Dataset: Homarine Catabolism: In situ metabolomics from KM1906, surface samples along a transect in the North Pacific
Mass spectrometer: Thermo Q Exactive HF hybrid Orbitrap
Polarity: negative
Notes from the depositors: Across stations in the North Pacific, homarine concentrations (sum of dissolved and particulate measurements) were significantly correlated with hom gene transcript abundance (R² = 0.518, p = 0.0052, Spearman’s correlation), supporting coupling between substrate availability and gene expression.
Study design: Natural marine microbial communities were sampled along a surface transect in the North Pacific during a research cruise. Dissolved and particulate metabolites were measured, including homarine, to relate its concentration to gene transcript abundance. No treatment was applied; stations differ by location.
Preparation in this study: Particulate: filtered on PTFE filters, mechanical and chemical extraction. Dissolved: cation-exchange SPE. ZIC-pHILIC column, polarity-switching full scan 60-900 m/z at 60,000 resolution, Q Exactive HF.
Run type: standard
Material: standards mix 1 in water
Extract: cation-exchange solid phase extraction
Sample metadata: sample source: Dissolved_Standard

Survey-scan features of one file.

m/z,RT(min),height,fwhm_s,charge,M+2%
239.140,3.49,1.0e5,33,-,-
114.935,3.49,5.0e4,7,-,-
211.912,3.51,2.7e5,7,-,-
166.048,3.51,9.6e4,52,-,-
283.630,3.51,7.7e4,20,-,-
109.040,3.54,2.9e5,4,-,-
86.024,3.54,1.5e5,5,-,-
92.024,3.54,1.2e5,10,-,-
156.030,3.54,1.1e5,30,-,-
166.957,3.54,7.2e4,20,-,-
122.071,3.54,7.2e4,29,-,-
204.088,3.55,5.9e4,9,-,-
112.998,3.55,5.3e4,7,-,-
169.098,3.57,6.9e4,7,-,-
135.035,3.58,1.2e5,27,-,-
132.056,3.63,1.9e5,5,-,-
91.029,3.63,1.9e5,19,-,-
145.051,3.63,9.3e4,7,-,-
105.045,3.63,8.1e4,7,-,-
310.903,3.63,8.1e4,28,-,-
109.040,3.65,2.0e5,7,-,-
123.056,3.65,9.6e4,8,-,-
61.001,3.66,2.7e5,8,-,-
249.970,3.66,6.1e4,4,-,-
61.018,3.68,1.4e5,7,-,-
86.024,3.68,7.2e4,5,-,-
100.076,3.68,5.9e4,10,-,-
215.083,3.69,5.8e4,5,-,-
212.018,3.71,1.6e5,46,-,-
146.097,3.72,8.2e4,103,-,-
234.933,3.74,8.1e4,12,-,-
122.967,3.76,8.8e4,53,-,-
174.954,3.77,9.1e4,60,-,-
212.132,3.80,1.4e5,66,-,-
149.027,3.80,1.1e5,8,-,-
227.202,3.80,1.0e5,39,-,-
61.036,3.80,8.6e4,46,-,-
77.968,3.80,7.8e4,55,-,-
78.966,3.82,8.7e4,19,-,-
235.954,3.83,1.8e5,37,-,-
